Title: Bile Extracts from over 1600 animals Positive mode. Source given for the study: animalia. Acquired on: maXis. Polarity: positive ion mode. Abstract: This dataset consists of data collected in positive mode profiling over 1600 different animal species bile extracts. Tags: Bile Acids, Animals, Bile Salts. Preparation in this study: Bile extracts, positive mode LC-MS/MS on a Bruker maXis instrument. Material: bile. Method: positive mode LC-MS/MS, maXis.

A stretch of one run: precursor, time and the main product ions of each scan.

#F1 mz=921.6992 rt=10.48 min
mass <- c(146.944, 146.982, 164.992, 226.954, 467.268, 504.341, 577.518, 578.522, 599.500, 600.502, 601.503, 723.487, 724.497, 725.493, 782.566, 783.571, 784.576, 785.571, 921.700)
I <- c(1, 18, 1, 1, 1, 1, 6, 3, 11, 4, 2, 13, 7, 2, 25, 17, 6, 1, 100)

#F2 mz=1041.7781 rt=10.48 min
mass <- c(146.982, 184.076, 188.034, 217.110, 226.929, 226.955, 362.926, 423.118, 430.914, 577.525, 599.505, 634.885, 721.467, 723.492, 724.480, 724.511, 778.508, 779.541, 780.521, 782.488, 782.568, 783.388, 783.580, 784.561, 809.555, 809.620, 828.521, 836.634, 840.518, 850.488, 850.549, 851.563, 892.516, 924.838, 1039.755, 1041.780)
I <- c(6, 2, 2, 2, 2, 5, 7, 2, 4, 4, 8, 4, 3, 11, 5, 5, 3, 2, 3, 7, 37, 2, 20, 7, 2, 3, 2, 3, 4, 3, 4, 2, 2, 3, 2, 100)

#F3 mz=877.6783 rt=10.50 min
mass <- c(128.963, 146.945, 146.980, 164.986, 184.063, 188.011, 200.957, 216.922, 226.951, 310.277, 362.925, 569.430, 599.501, 603.537, 604.523, 625.516, 626.513, 627.531, 723.512, 724.495, 749.516, 750.460, 750.512, 751.525, 782.476, 782.568, 783.543, 783.594, 808.433, 808.472, 808.579, 809.590, 810.597, 877.676)
I <- c(1, 1, 4, 1, 1, 1, 1, 1, 2, 1, 1, 1, 1, 2, 1, 2, 2, 2, 1, 1, 3, 1, 1, 1, 1, 2, 1, 1, 1, 1, 6, 3, 1, 100)

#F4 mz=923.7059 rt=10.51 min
mass <- c(146.984, 600.507, 723.485, 725.503, 782.569, 783.572, 784.533, 784.574, 785.581, 921.544, 921.705, 923.709)
I <- c(8, 6, 4, 4, 4, 17, 6, 9, 3, 6, 100, 24)

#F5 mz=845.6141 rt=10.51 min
mass <- c(146.983, 200.954, 205.082, 226.954, 251.097, 279.081, 297.100, 298.094, 430.882, 430.909, 573.496, 577.524, 595.476, 596.465, 597.494, 599.355, 599.496, 600.489, 719.398, 719.461, 721.502, 723.494, 724.477, 733.494, 778.448, 778.539, 779.538, 780.514, 780.556, 782.468, 782.566, 783.563, 785.584, 786.570, 842.648, 845.617)
I <- c(100, 8, 7, 25, 7, 17, 25, 9, 6, 7, 7, 34, 18, 12, 9, 7, 29, 10, 6, 14, 7, 39, 11, 9, 8, 33, 13, 12, 12, 16, 84, 10, 8, 8, 6, 57)

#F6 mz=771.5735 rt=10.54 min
mass <- c(146.980, 184.073, 185.076, 226.952, 362.930, 430.912, 585.487, 723.436, 723.504, 724.500, 725.508, 760.513, 760.591, 761.578)
I <- c(9, 100, 7, 13, 8, 6, 4, 4, 7, 5, 3, 3, 9, 5)

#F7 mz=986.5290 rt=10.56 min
mass <- c(146.981, 226.954, 577.519, 599.495, 600.456, 600.507, 723.372, 723.493, 724.501, 725.474, 780.543, 782.565, 783.569, 784.574, 785.579, 850.534)
I <- c(20, 3, 7, 17, 3, 7, 3, 32, 17, 3, 6, 100, 41, 16, 3, 5)

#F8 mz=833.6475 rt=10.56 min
mass <- c(146.963, 146.983, 147.986, 158.964, 184.071, 216.885, 218.919, 226.953, 234.119, 270.985, 341.297, 469.221, 469.913, 472.900, 474.912, 649.513, 650.482, 650.526, 651.471, 651.529, 652.560, 723.499, 767.600, 771.474, 773.516, 774.518, 775.480, 776.457, 776.584, 778.495, 782.535, 782.608, 833.645)
I <- c(7, 21, 2, 4, 6, 2, 2, 9, 1, 2, 2, 2, 1, 2, 2, 14, 3, 4, 3, 4, 2, 2, 2, 2, 7, 3, 3, 2, 3, 1, 2, 1, 100)

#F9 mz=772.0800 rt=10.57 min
mass <- c(146.982, 184.072, 185.072, 226.949, 294.941, 362.916, 599.501, 723.485, 760.582, 761.591)
I <- c(9, 100, 8, 23, 5, 7, 5, 7, 9, 7)

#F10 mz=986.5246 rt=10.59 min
mass <- c(146.980, 577.502, 599.499, 600.486, 723.485, 724.432, 724.496, 778.529, 780.519, 781.524, 782.390, 782.563, 783.457, 783.568, 784.569, 850.557)
I <- c(26, 7, 18, 6, 33, 5, 14, 6, 3, 3, 4, 100, 6, 37, 14, 8)

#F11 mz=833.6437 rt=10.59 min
mass <- c(95.088, 109.105, 146.982, 175.153, 184.072, 200.948, 226.951, 267.301, 341.292, 489.236, 490.259, 527.260, 577.511, 578.533, 599.499, 627.458, 627.538, 646.499, 647.482, 648.461, 649.514, 650.517, 651.421, 651.501, 651.557, 652.537, 723.486, 768.428, 773.503, 774.380, 775.447, 775.512, 782.537, 782.576, 828.559, 833.638)
I <- c(2, 2, 27, 2, 10, 2, 6, 2, 3, 2, 2, 2, 2, 2, 3, 2, 3, 2, 4, 2, 19, 6, 3, 5, 4, 2, 2, 2, 7, 3, 2, 2, 3, 4, 3, 100)

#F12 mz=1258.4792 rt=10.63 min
mass <- c(146.977, 226.950, 362.925, 599.500, 723.499, 724.496, 755.778, 778.474, 778.546, 780.471, 780.548, 782.388, 782.567, 783.569, 783.651, 784.513, 784.571, 785.486, 785.550, 808.570, 829.561, 848.581, 850.541, 851.530, 852.550, 918.527, 1054.515)
I <- c(5, 8, 4, 5, 13, 9, 4, 5, 8, 5, 9, 6, 100, 46, 4, 4, 12, 4, 4, 7, 4, 5, 22, 12, 4, 5, 5)

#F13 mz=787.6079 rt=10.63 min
mass <- c(146.982, 147.986, 184.073, 185.076, 212.104, 578.510, 579.521, 599.503, 600.505, 601.504, 724.493, 725.505, 783.570, 784.579)
I <- c(35, 4, 100, 7, 4, 10, 5, 4, 15, 7, 9, 5, 10, 10)

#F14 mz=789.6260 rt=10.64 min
mass <- c(146.982, 184.073, 185.078, 789.617)
I <- c(5, 100, 6, 29)

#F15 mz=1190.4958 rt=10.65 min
mass <- c(599.468, 599.500, 719.465, 723.493, 778.554, 779.537, 780.525, 780.570, 782.225, 782.382, 782.446, 782.571, 783.266, 783.344, 783.451, 783.573, 784.579, 785.578, 803.526, 808.586, 809.503, 809.564, 846.531, 850.404, 850.562, 851.547, 852.568, 853.522, 853.580, 918.543, 919.563, 986.550, 987.569, 1054.564, 1055.456)
I <- c(4, 4, 4, 11, 6, 5, 3, 3, 3, 4, 9, 100, 3, 3, 6, 60, 13, 3, 3, 10, 3, 4, 5, 4, 35, 21, 8, 4, 3, 12, 10, 4, 4, 4, 5)

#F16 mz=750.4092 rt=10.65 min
mass <- c(135.003, 146.977, 184.073, 216.925, 226.950, 270.961, 382.271, 547.467, 569.455, 618.520, 685.409, 709.298, 709.380, 710.386, 711.276, 711.384, 712.386)
I <- c(4, 4, 6, 5, 8, 4, 3, 4, 3, 3, 3, 18, 100, 56, 4, 62, 24)

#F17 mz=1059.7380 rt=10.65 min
mass <- c(146.949, 146.982, 226.942, 258.297, 331.108, 359.115, 362.935, 377.122, 395.137, 467.264, 472.910, 599.503, 600.495, 601.506, 723.494, 724.489, 725.506, 726.510, 778.532, 782.563, 783.455, 783.572, 784.483, 784.569, 785.582, 786.571, 808.589, 851.514, 852.552, 999.728, 1055.733, 1055.805, 1056.734, 1056.780, 1057.772, 1059.737)
I <- c(8, 27, 8, 6, 8, 8, 9, 18, 14, 5, 8, 8, 12, 7, 30, 31, 6, 7, 6, 56, 15, 100, 9, 34, 10, 6, 13, 7, 6, 15, 6, 6, 23, 30, 30, 68)

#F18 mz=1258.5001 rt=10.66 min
mass <- c(146.986, 430.898, 556.869, 723.439, 723.500, 725.467, 778.532, 778.592, 779.560, 780.566, 782.263, 782.416, 782.569, 783.565, 784.401, 784.487, 784.580, 785.581, 808.606, 850.334, 850.466, 850.564, 851.536, 852.581, 874.475, 918.552)
I <- c(4, 4, 5, 7, 18, 4, 4, 6, 4, 6, 4, 11, 100, 60, 4, 4, 11, 6, 5, 5, 6, 28, 16, 4, 4, 10)

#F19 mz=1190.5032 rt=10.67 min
mass <- c(146.984, 226.955, 599.515, 723.494, 724.488, 725.497, 774.510, 778.514, 779.545, 782.326, 782.417, 782.570, 783.435, 783.570, 784.496, 784.573, 808.578, 832.596, 850.552, 851.567, 852.557, 918.563, 919.530)
I <- c(8, 3, 8, 11, 4, 4, 4, 5, 5, 3, 4, 100, 4, 49, 5, 11, 4, 5, 15, 9, 5, 3, 4)

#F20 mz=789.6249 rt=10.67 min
mass <- c(146.981, 184.074, 185.076, 212.106, 789.625)
I <- c(7, 100, 9, 4, 20)

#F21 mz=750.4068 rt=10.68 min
mass <- c(135.005, 146.984, 158.962, 176.989, 184.076, 226.955, 246.202, 270.981, 547.454, 569.445, 569.490, 616.570, 617.599, 694.483, 708.976, 709.064, 709.199, 709.382, 710.269, 710.314, 710.387, 711.217, 711.302, 711.381, 712.364, 713.381, 750.405)
I <- c(8, 8, 5, 4, 15, 7, 4, 4, 5, 7, 4, 5, 4, 4, 4, 4, 7, 100, 6, 6, 41, 4, 11, 44, 19, 6, 6)

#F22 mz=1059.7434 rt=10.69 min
mass <- c(146.986, 164.991, 226.950, 377.130, 378.125, 395.136, 396.882, 430.919, 434.187, 451.188, 577.449, 599.515, 600.499, 601.502, 625.524, 723.506, 724.440, 724.509, 725.526, 782.498, 782.564, 783.408, 783.571, 784.465, 784.560, 785.594, 808.607, 851.494, 999.725, 1055.682, 1055.743, 1055.814, 1056.716, 1056.787, 1057.766, 1059.738)
I <- c(21, 7, 15, 11, 6, 13, 6, 7, 7, 6, 6, 18, 22, 6, 11, 25, 6, 21, 11, 24, 53, 5, 85, 7, 27, 17, 11, 8, 12, 6, 6, 7, 18, 36, 26, 100)

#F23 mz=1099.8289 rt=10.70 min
mass <- c(146.955, 146.984, 226.949, 352.893, 362.931, 430.888, 603.555, 625.520, 723.492, 724.490, 756.552, 760.582, 780.555, 782.455, 782.564, 783.498, 783.560, 784.572, 785.557, 808.606, 809.501, 809.573, 810.557, 828.487, 829.506, 829.561, 832.577, 838.789, 841.508, 850.507, 850.551, 851.564, 1099.828)
I <- c(6, 25, 12, 6, 15, 5, 11, 6, 14, 9, 8, 7, 6, 12, 77, 18, 23, 11, 6, 9, 7, 8, 7, 5, 5, 6, 7, 6, 6, 5, 6, 7, 100)

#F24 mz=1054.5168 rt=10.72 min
mass <- c(146.983, 577.503, 599.500, 600.495, 723.498, 724.501, 778.519, 782.366, 782.566, 783.568, 784.573, 785.576, 850.561, 851.558)
I <- c(14, 4, 12, 8, 20, 12, 3, 5, 100, 40, 13, 5, 6, 5)

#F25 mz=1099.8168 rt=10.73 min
mass <- c(146.963, 146.983, 165.006, 216.918, 226.945, 362.926, 498.885, 566.889, 599.501, 723.474, 724.501, 756.561, 759.474, 764.482, 767.508, 769.464, 778.489, 780.528, 780.554, 782.455, 782.566, 783.557, 784.566, 802.567, 808.582, 809.600, 810.579, 828.510, 828.596, 829.563, 832.576, 833.616, 850.550, 851.528, 852.589, 1099.828)
I <- c(4, 14, 4, 3, 5, 6, 4, 6, 11, 6, 4, 4, 4, 4, 3, 3, 5, 4, 5, 7, 44, 22, 10, 4, 17, 8, 5, 7, 4, 8, 5, 5, 4, 4, 3, 100)

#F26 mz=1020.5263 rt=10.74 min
mass <- c(226.942, 294.936, 472.894, 597.494, 616.872, 651.850, 651.901, 685.542, 778.532, 779.523, 780.540, 782.392, 782.503, 782.569, 783.415, 783.559, 784.568, 808.594, 810.592, 832.552, 846.525, 850.426, 850.560, 851.556, 852.530)
I <- c(9, 7, 9, 4, 4, 4, 4, 4, 11, 4, 6, 5, 33, 100, 4, 34, 17, 6, 5, 5, 4, 5, 24, 13, 6)

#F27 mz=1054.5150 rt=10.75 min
mass <- c(146.982, 577.517, 599.500, 600.498, 723.495, 724.487, 725.494, 778.537, 780.559, 782.361, 782.435, 782.566, 783.568, 784.573, 785.522, 850.558)
I <- c(15, 4, 15, 8, 28, 10, 4, 3, 5, 4, 8, 100, 45, 14, 3, 10)

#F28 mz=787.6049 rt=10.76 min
mass <- c(146.982, 184.073, 185.077, 578.524, 579.527, 600.501, 601.508, 724.500, 725.491, 783.578, 784.575)
I <- c(34, 100, 5, 7, 4, 16, 7, 8, 7, 10, 8)

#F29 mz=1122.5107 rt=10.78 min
mass <- c(226.936, 778.526, 780.547, 782.430, 782.569, 783.402, 783.574, 784.564, 785.588, 848.542, 850.439, 850.553, 851.562, 852.563, 918.549, 919.553, 986.526, 1054.528)
I <- c(3, 4, 4, 6, 100, 3, 36, 13, 4, 3, 3, 40, 16, 6, 7, 4, 4, 5)

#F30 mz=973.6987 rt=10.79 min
mass <- c(146.980, 164.993, 216.918, 226.905, 226.952, 243.905, 294.940, 305.046, 305.111, 310.916, 315.074, 351.104, 362.882, 362.932, 430.866, 430.913, 431.921, 498.888, 577.519, 599.501, 655.469, 723.479, 724.430, 724.481, 775.542, 779.520, 782.560, 783.566, 784.579, 803.619, 861.584, 913.670, 914.688, 970.722, 971.716, 973.692)
I <- c(39, 7, 6, 7, 40, 6, 9, 8, 8, 7, 6, 33, 10, 18, 7, 19, 6, 14, 8, 30, 8, 23, 6, 11, 6, 7, 72, 26, 10, 7, 14, 16, 11, 38, 20, 100)

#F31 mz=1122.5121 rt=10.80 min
mass <- c(723.492, 724.500, 778.548, 779.532, 780.560, 782.383, 782.568, 783.393, 783.482, 783.561, 784.478, 784.535, 784.581, 809.599, 850.551, 851.563, 852.542, 918.537, 986.547, 1122.511)
I <- c(8, 3, 5, 3, 6, 3, 100, 3, 7, 31, 4, 11, 10, 3, 33, 19, 4, 6, 4, 3)

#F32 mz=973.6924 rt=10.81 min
mass <- c(146.982, 184.053, 226.954, 294.925, 305.104, 333.104, 351.109, 362.905, 362.928, 363.945, 369.139, 408.157, 430.918, 499.900, 577.529, 599.482, 721.478, 723.417, 723.491, 724.492, 769.546, 775.532, 778.514, 782.277, 782.415, 782.571, 783.495, 783.558, 784.530, 801.540, 808.609, 913.670, 914.636, 970.737, 971.737, 973.692)
I <- c(23, 4, 25, 8, 6, 6, 17, 11, 12, 5, 5, 5, 16, 6, 7, 10, 4, 5, 25, 11, 4, 6, 5, 5, 8, 47, 5, 16, 7, 5, 5, 16, 5, 22, 24, 100)

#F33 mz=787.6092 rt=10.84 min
mass <- c(146.982, 184.073, 185.071, 212.105, 226.953, 578.522, 579.528, 600.504, 601.507, 724.459, 724.502, 725.480, 783.574, 784.573)
I <- c(35, 100, 7, 4, 4, 8, 5, 12, 7, 4, 7, 5, 8, 8)

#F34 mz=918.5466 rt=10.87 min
mass <- c(146.983, 226.953, 467.255, 577.519, 578.525, 599.505, 600.502, 601.518, 723.495, 724.434, 724.500, 725.449, 782.435, 782.570, 783.570, 784.573)
I <- c(37, 3, 4, 12, 6, 32, 9, 3, 49, 5, 19, 3, 9, 100, 40, 16)

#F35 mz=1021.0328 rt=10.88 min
mass <- c(226.951, 270.983, 723.469, 724.503, 746.921, 778.454, 778.563, 780.531, 782.408, 782.480, 782.571, 783.453, 783.578, 784.302, 784.538, 784.581, 808.584, 809.612, 810.545, 849.543, 850.568, 851.508, 851.566, 852.506, 852.548, 918.434, 918.544)
I <- c(8, 7, 10, 12, 8, 6, 9, 12, 5, 19, 100, 10, 67, 6, 9, 19, 10, 8, 7, 6, 40, 8, 17, 6, 6, 7, 8)

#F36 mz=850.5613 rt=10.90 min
mass <- c(146.983, 164.996, 467.244, 577.520, 578.522, 599.502, 600.506, 601.517, 723.503, 724.499, 725.496, 780.548, 782.573, 783.572, 784.544, 784.584)
I <- c(74, 5, 4, 21, 5, 41, 18, 3, 50, 24, 5, 3, 100, 44, 8, 14)

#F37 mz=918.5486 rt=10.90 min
mass <- c(146.982, 147.986, 164.988, 226.949, 467.256, 577.525, 578.483, 578.520, 599.505, 600.507, 601.507, 723.497, 724.498, 725.503, 782.332, 782.573, 783.578, 784.562)
I <- c(49, 4, 4, 3, 3, 15, 4, 5, 30, 12, 5, 37, 17, 5, 3, 100, 58, 9)

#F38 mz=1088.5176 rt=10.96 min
mass <- c(226.949, 430.888, 437.185, 447.826, 472.876, 560.522, 566.876, 723.470, 724.495, 778.524, 779.487, 779.541, 781.551, 782.461, 782.565, 783.476, 783.561, 784.497, 784.567, 802.545, 846.542, 850.477, 850.561, 851.550, 852.548, 918.525, 919.503)
I <- c(12, 7, 7, 5, 6, 5, 5, 11, 7, 5, 7, 5, 6, 8, 100, 14, 47, 11, 7, 6, 5, 9, 20, 10, 6, 15, 5)

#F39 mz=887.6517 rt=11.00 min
mass <- c(143.090, 146.983, 224.091, 226.939, 226.957, 270.978, 311.995, 362.928, 599.495, 600.503, 602.499, 639.489, 663.402, 723.449, 723.492, 752.516, 763.472, 775.474, 775.528, 776.529, 777.542, 782.468, 782.566, 783.569, 784.558, 785.574, 786.836, 822.524, 885.711, 887.657)
I <- c(4, 21, 4, 4, 10, 5, 4, 4, 9, 8, 5, 5, 4, 10, 16, 4, 9, 4, 6, 8, 3, 5, 29, 11, 3, 4, 4, 7, 4, 100)

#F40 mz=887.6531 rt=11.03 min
mass <- c(135.002, 146.982, 200.945, 226.937, 226.954, 243.943, 256.964, 270.978, 308.237, 362.927, 479.220, 498.887, 577.483, 577.534, 599.500, 600.489, 639.359, 639.507, 646.394, 723.407, 723.496, 724.447, 724.493, 775.478, 775.533, 776.529, 777.514, 782.456, 782.560, 783.507, 783.565, 784.569, 822.563, 885.695, 887.655)
I <- c(9, 15, 5, 9, 10, 4, 3, 5, 3, 6, 3, 4, 5, 7, 10, 9, 4, 5, 3, 4, 13, 5, 8, 4, 10, 10, 3, 5, 25, 4, 11, 4, 4, 4, 100)
